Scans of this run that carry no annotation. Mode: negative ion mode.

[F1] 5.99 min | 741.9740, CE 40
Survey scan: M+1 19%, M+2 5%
No.|Peak m/z|relative abundance
1|61.9886|92
2|118.0357|27
3|176.0888|26
4|201.0715|482
5|202.0788|854
6|203.0869|999
7|249.9555|38
8|331.9600|52
9|395.3371|29
10|413.9617|42

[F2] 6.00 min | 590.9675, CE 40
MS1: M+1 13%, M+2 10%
No.|Peak m/z|relative abundance
1|59.0140|86
2|141.0171|124
3|201.0715|527
4|202.0788|838
5|203.0517|41
6|203.0871|999
7|219.0820|34
8|246.9802|77
9|328.9883|50
10|580.9791|30

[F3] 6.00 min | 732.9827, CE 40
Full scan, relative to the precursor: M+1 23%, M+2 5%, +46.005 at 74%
No.|Peak m/z|relative abundance
1|55.9207|29
2|132.9822|59
3|201.0714|549
4|202.0788|943
5|203.0521|33
6|203.0871|999
7|240.9649|43
8|322.9681|33
9|404.9713|33
10|454.0552|29

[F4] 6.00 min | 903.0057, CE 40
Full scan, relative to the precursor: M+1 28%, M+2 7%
No.|Peak m/z|relative abundance
1|59.0141|28
2|201.0714|528
3|202.0788|837
4|203.0873|999
5|215.0886|26
6|246.9820|77
7|457.1335|33
8|686.1510|28

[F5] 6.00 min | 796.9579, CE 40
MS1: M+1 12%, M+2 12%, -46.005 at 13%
No.|Peak m/z|relative abundance
1|60.0278|35
2|201.0718|576
3|202.0788|958
4|202.9781|29
5|203.0512|34
6|203.0873|999
7|386.9403|30
8|694.5585|33

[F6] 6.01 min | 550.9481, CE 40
No.|Peak m/z|relative abundance
1|59.0140|201
2|78.9592|39
3|141.0170|269
4|201.0721|603
5|202.0558|64
6|202.0788|950
7|202.9772|38
8|203.0872|999
9|222.9368|43
10|304.9405|56

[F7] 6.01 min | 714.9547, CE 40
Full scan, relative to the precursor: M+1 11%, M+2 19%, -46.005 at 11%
No.|Peak m/z|relative abundance
1|59.0141|78
2|116.9726|33
3|141.0174|91
4|201.0717|615
5|202.0788|919
6|203.0521|40
7|203.0873|999
8|222.9364|36
9|304.9416|31
10|606.9118|41

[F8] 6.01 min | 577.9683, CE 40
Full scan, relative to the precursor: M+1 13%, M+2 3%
No.|Peak m/z|relative abundance
1|61.9884|116
2|201.0715|481
3|202.0788|826
4|203.0872|999
5|249.9588|25
6|331.9581|65
7|393.0735|29
8|562.8934|28

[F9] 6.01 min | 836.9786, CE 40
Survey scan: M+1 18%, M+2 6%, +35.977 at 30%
No.|Peak m/z|relative abundance
1|59.0140|53
2|201.0717|500
3|202.0788|914
4|203.0873|999
5|246.9822|69
6|440.4815|29
7|549.1247|30
8|573.2175|36

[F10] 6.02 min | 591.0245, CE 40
No.|Peak m/z|relative abundance
1|59.0139|103
2|61.9887|25
3|83.9498|30
4|141.0177|97
5|167.0719|28
6|201.0715|487
7|202.0788|940
8|203.0871|999

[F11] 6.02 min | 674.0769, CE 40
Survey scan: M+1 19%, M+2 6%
No.|Peak m/z|relative abundance
1|59.0140|97
2|122.9846|27
3|141.0171|110
4|201.0712|505
5|201.9873|35
6|202.0788|844
7|202.9783|29
8|203.0526|32
9|203.0871|999
10|641.2935|28

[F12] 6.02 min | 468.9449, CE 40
No.|Peak m/z|relative abundance
1|59.0139|283
2|106.9564|27
3|141.0170|312
4|201.0717|504
5|202.0788|894
6|203.0872|999
7|223.0217|38

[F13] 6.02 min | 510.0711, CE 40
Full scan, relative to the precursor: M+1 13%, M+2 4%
No.|Peak m/z|relative abundance
1|59.0140|81
2|101.0483|27
3|104.1170|26
4|122.9856|33
5|141.0175|82
6|201.0718|458
7|202.0788|900
8|203.0872|999
9|203.1224|31
10|239.7773|23

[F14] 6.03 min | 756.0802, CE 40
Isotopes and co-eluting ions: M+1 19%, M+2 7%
No.|Peak m/z|relative abundance
1|59.0141|65
2|61.9888|37
3|87.0537|29
4|141.0171|55
5|201.0716|551
6|202.0788|834
7|203.0875|999
8|261.8954|27
9|292.0744|30

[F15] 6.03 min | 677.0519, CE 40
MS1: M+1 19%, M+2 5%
No.|Peak m/z|relative abundance
1|61.9886|101
2|135.0805|30
3|143.9921|37
4|201.0715|521
5|202.0788|873
6|202.9802|29
7|203.0519|30
8|203.0873|999
9|247.2429|29
10|476.5769|29

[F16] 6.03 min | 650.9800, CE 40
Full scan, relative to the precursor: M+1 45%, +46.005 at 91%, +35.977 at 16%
No.|Peak m/z|relative abundance
1|132.9814|55
2|168.1989|25
3|200.8052|27
4|201.0456|37
5|201.0712|511
6|202.0788|903
7|203.0873|999
8|322.9666|34

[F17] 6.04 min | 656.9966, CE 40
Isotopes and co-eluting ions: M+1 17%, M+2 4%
No.|Peak m/z|relative abundance
1|59.0140|164
2|141.0170|175
3|201.0715|553
4|202.0788|914
5|202.9784|37
6|203.0872|999
7|219.0814|31
8|246.9819|220
9|328.9847|207
10|410.9869|100

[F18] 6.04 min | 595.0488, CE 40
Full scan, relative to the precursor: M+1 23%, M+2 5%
No.|Peak m/z|relative abundance
1|61.9882|140
2|70.8958|25
3|96.9522|29
4|143.9914|34
5|201.0713|547
6|202.0788|966
7|203.0524|40
8|203.0870|999
9|397.9901|34
10|463.8646|25

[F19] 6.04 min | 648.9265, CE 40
No.|Peak m/z|relative abundance
1|59.0139|50
2|141.0177|60
3|201.0714|659
4|202.0788|926
5|202.9811|29
6|203.0871|999
7|210.1767|30
8|384.7202|27
9|471.1523|29

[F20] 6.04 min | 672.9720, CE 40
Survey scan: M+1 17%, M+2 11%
No.|Peak m/z|relative abundance
1|59.0139|83
2|141.0171|89
3|201.0714|549
4|202.0788|812
5|203.0874|999
6|246.9819|72
7|292.7952|30
8|328.9858|65
9|410.9869|48
10|458.6583|33

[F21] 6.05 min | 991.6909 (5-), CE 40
No.|Peak m/z|relative abundance
1|50.8466|28
2|58.4051|26
3|130.1167|26
4|201.0716|546
5|202.0788|896
6|202.2359|28
7|203.0875|999
8|259.9203|25
9|421.8503|29
10|447.6628|25

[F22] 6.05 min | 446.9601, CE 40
No.|Peak m/z|relative abundance
1|59.0139|67
2|78.9592|63
3|182.8630|28
4|200.9498|43
5|201.0261|30
6|201.0712|484
7|202.0554|57
8|202.0788|999
9|203.0868|990
10|282.9550|57

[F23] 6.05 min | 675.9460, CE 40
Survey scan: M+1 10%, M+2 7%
No.|Peak m/z|relative abundance
1|61.9886|72
2|201.0716|558
3|202.0788|941
4|203.0872|999
5|283.3280|33
6|331.9605|25
7|413.9573|29

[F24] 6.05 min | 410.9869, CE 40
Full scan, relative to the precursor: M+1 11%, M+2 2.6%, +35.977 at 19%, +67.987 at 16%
No.|Peak m/z|relative abundance
1|59.0141|160
2|141.0173|138
3|201.0717|462
4|202.0788|879
5|203.0873|999
6|246.9818|177
7|397.0179|25

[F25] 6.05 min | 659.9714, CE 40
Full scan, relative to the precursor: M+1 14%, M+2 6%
No.|Peak m/z|relative abundance
1|61.9885|148
2|143.9912|38
3|201.0711|559
4|202.0788|968
5|203.0514|33
6|203.0870|999
7|249.9568|34
8|259.7842|27
9|331.9578|64

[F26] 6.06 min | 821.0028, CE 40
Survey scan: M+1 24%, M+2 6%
No.|Peak m/z|relative abundance
1|55.0046|31
2|59.0139|53
3|61.9884|37
4|141.0173|41
5|201.0715|549
6|202.0788|946
7|202.9780|36
8|203.0872|999
9|246.9821|112
10|410.9889|72

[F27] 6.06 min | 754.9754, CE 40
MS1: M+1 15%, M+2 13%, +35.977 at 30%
No.|Peak m/z|relative abundance
1|59.0141|60
2|141.0174|72
3|201.0717|515
4|202.0788|861
5|203.0872|999
6|246.9816|92
7|328.9833|48
8|410.9915|78
9|414.8015|34
10|460.9265|27

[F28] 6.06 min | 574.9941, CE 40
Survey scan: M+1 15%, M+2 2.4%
No.|Peak m/z|relative abundance
1|59.0139|135
2|141.0172|151
3|201.0715|559
4|201.1074|31
5|202.0788|964
6|202.9773|34
7|203.0871|999
8|246.9809|193
9|328.9839|136
10|455.8846|31

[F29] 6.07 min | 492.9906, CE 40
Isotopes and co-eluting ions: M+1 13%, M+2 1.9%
No.|Peak m/z|relative abundance
1|59.0141|121
2|116.9494|29
3|141.0172|102
4|201.0714|545
5|202.0788|968
6|203.0517|32
7|203.0872|999
8|219.0797|41
9|246.9824|113
10|328.9839|89

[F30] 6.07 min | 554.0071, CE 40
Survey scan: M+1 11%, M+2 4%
No.|Peak m/z|relative abundance
1|61.9886|155
2|143.9918|63
3|201.0715|517
4|202.0788|990
5|203.0872|999
6|512.1916|30

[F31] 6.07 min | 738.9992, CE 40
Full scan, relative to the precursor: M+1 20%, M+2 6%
No.|Peak m/z|relative abundance
1|59.0141|100
2|141.0169|151
3|178.9173|32
4|201.0715|564
5|202.0788|951
6|203.0873|999
7|246.9822|226
8|328.9856|110
9|410.9911|134

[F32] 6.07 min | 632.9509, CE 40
No.|Peak m/z|relative abundance
1|59.0139|210
2|116.9729|41
3|141.0168|247
4|201.0711|493
5|202.0788|999
6|203.0872|992
7|204.8147|33
8|222.9370|57
9|304.9386|70
10|386.9414|75

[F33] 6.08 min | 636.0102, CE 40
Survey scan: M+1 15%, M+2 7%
No.|Peak m/z|relative abundance
1|61.9886|114
2|143.9922|99
3|201.0715|693
4|202.0788|940
5|203.0515|42
6|203.0873|999
7|219.0847|43
8|293.2775|39
9|471.9169|35
10|593.6681|38

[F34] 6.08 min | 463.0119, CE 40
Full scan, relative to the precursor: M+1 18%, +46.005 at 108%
No.|Peak m/z|relative abundance
1|59.0139|93
2|108.8797|37
3|200.9457|37
4|201.0711|604
5|202.0788|942
6|203.0871|999
7|217.0040|112
8|219.0812|43
9|345.9551|33
10|449.3086|39

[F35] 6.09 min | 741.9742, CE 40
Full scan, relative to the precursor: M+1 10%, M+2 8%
No.|Peak m/z|relative abundance
1|61.9884|107
2|201.0714|527
3|202.0788|911
4|203.0871|999
5|390.3036|43

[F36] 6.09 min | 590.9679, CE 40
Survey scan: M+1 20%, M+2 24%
No.|Peak m/z|relative abundance
1|59.0140|80
2|136.9030|30
3|141.0176|108
4|201.0713|547
5|202.0788|999
6|202.9796|35
7|203.0872|945
8|219.0815|43
9|246.9838|54
10|328.9836|51

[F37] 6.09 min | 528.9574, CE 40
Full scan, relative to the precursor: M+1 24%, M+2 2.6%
No.|Peak m/z|relative abundance
1|59.0140|116
2|200.9449|211
3|201.0713|496
4|202.0788|897
5|203.0870|999
6|231.8107|35
7|282.9495|136
8|364.9525|55
9|392.7042|32
10|502.7683|33

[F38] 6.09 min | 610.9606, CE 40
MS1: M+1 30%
No.|Peak m/z|relative abundance
1|59.0140|90
2|76.9590|42
3|200.9452|281
4|201.0712|519
5|202.0556|72
6|202.0788|999
7|202.1028|56
8|203.0873|974
9|282.9486|119
10|364.9540|65

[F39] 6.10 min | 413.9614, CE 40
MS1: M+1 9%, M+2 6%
No.|Peak m/z|relative abundance
1|58.9222|37
2|61.9887|39
3|201.0718|512
4|202.0788|882
5|203.0876|999

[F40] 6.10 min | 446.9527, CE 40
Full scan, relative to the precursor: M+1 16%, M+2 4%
No.|Peak m/z|relative abundance
1|59.0139|201
2|118.9428|34
3|200.9452|296
4|201.0268|46
5|201.0717|563
6|202.0788|939
7|202.9796|49
8|203.0872|999
9|282.9498|177
10|405.7652|35

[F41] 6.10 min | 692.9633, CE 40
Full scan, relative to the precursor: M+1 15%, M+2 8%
No.|Peak m/z|relative abundance
1|59.0138|49
2|71.0114|32
3|79.0401|31
4|200.9460|212
5|201.0717|501
6|202.0788|819
7|203.0875|999
8|246.0850|30
9|282.9498|93
10|364.9531|76

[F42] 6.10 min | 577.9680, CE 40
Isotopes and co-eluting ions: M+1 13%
No.|Peak m/z|relative abundance
1|61.9886|89
2|162.9007|34
3|201.0713|582
4|202.0788|977
5|203.0520|44
6|203.0873|999
7|331.9596|65
8|493.6674|34
9|519.2517|34

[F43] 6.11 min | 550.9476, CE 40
No.|Peak m/z|relative abundance
1|59.0139|148
2|141.0165|147
3|201.0715|577
4|202.0788|947
5|203.0871|999
6|223.0203|38

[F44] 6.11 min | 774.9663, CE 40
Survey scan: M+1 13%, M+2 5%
No.|Peak m/z|relative abundance
1|129.1578|28
2|200.9458|78
3|201.0717|438
4|202.0788|897
5|203.0872|999
6|219.0803|30
7|248.8212|32
8|364.9542|29

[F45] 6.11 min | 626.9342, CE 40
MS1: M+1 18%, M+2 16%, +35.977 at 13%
No.|Peak m/z|relative abundance
1|59.0139|33
2|200.9457|102
3|201.0714|501
4|202.0788|999
5|203.0873|993
6|282.9480|65
7|406.8013|31
8|606.9445|31

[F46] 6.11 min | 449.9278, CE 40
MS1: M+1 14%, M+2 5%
No.|Peak m/z|relative abundance
1|61.9886|133
2|66.9351|28
3|130.1021|27
4|183.2373|25
5|201.0712|556
6|202.0788|920
7|203.0522|37
8|203.0874|999
9|203.9196|64
10|285.9244|78

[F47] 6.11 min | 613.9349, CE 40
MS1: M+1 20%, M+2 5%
No.|Peak m/z|relative abundance
1|61.9885|71
2|176.0253|33
3|201.0712|575
4|202.0788|947
5|203.0870|999
6|203.9191|36
7|285.9248|42

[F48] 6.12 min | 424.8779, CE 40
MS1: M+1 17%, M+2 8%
No.|Peak m/z|relative abundance
1|78.9590|44
2|118.9422|58
3|201.0711|617
4|202.0788|877
5|203.0871|999
6|260.8732|286
7|342.8763|41
8|378.8198|31

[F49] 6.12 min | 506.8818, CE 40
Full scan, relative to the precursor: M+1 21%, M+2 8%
No.|Peak m/z|relative abundance
1|55.0284|32
2|118.9428|46
3|129.0504|30
4|152.9352|33
5|201.0716|573
6|202.0788|870
7|203.0869|999
8|260.8743|213
9|318.2535|29
10|342.8785|84

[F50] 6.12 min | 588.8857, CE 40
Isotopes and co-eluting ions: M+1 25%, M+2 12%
No.|Peak m/z|relative abundance
1|78.9592|54
2|201.0715|574
3|202.0788|955
4|203.0872|999
5|260.8722|185
6|287.7823|35
7|342.8782|74
8|375.1460|34
9|424.8751|64

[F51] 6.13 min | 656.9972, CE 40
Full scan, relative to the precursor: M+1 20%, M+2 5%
No.|Peak m/z|relative abundance
1|59.0141|135
2|141.0174|135
3|201.0715|494
4|202.0788|978
5|202.9785|36
6|203.0871|999
7|246.9817|161
8|328.9865|97
9|373.8265|34
10|410.9867|97

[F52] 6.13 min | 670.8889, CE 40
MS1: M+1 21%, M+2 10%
No.|Peak m/z|relative abundance
1|169.2173|41
2|201.0493|53
3|201.0715|628
4|202.0788|979
5|203.0871|999
6|260.8735|107
7|342.8784|35
8|424.8826|38
9|532.6032|35
10|631.0277|35

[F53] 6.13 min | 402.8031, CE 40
No.|Peak m/z|relative abundance
1|57.9258|27
2|67.0826|31
3|78.9592|111
4|111.0200|39
5|158.9254|40
6|180.9105|29
7|201.0715|502
8|202.0788|909
9|203.0871|999
10|260.8735|31

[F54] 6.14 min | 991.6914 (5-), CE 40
No.|Peak m/z|relative abundance
1|112.1409|33
2|201.0714|545
3|202.0788|907
4|203.0520|32
5|203.0873|999
6|723.7448|36
7|982.6862|40
8|988.3030|50
9|1863.7963|34
10|2895.2119|33

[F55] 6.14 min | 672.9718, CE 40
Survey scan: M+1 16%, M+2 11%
No.|Peak m/z|relative abundance
1|59.0141|69
2|83.8704|27
3|141.0182|51
4|201.0721|453
5|202.0788|852
6|203.0527|42
7|203.0874|999
8|235.8111|30
9|246.9826|75
10|328.9848|66

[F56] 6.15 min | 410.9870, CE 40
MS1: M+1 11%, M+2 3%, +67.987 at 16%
No.|Peak m/z|relative abundance
1|59.0140|237
2|141.0173|109
3|201.0716|544
4|201.0951|30
5|202.0788|949
6|203.0520|37
7|203.0871|999
8|216.8632|27
9|246.9813|179
10|328.9865|61

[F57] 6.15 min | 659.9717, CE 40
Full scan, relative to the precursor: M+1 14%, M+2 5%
No.|Peak m/z|relative abundance
1|61.9886|125
2|201.0715|561
3|202.0788|927
4|202.1030|57
5|203.0520|43
6|203.0872|999
7|249.9555|33
8|305.6704|32
9|331.9622|76
10|413.9651|51

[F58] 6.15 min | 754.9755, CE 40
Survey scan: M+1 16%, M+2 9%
No.|Peak m/z|relative abundance
1|59.0139|39
2|141.0171|86
3|201.0713|636
4|202.0788|912
5|203.0872|999
6|246.9819|110
7|312.8280|34
8|328.9868|34
9|410.9909|54
10|418.4195|31

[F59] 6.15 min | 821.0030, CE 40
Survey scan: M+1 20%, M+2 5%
No.|Peak m/z|relative abundance
1|61.9885|51
2|67.8843|32
3|136.1123|34
4|141.0168|52
5|201.0713|526
6|202.0788|959
7|203.0874|999
8|246.9819|105
9|328.9851|39
10|410.9882|76

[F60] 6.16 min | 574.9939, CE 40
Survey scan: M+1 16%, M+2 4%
No.|Peak m/z|relative abundance
1|59.0138|193
2|61.9886|30
3|90.0652|28
4|141.0171|186
5|201.0716|539
6|202.0788|999
7|203.0870|985
8|246.9809|248
9|328.9860|241
10|468.7209|27

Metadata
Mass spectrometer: Thermo Orbitrap Exploris 120
Sample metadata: run type: pooled QC; method: QC scan range m/z 390-1050; chromatography: HILIC; Atlantis Premier BEH Z-HILIC Column (2.1 × 100 mm, 1.7 μm); material: Colon
Project: Untargeted metabolomics of the colon tissues from TIGARf/f mice and TIGARf/fVil1-Cre mice
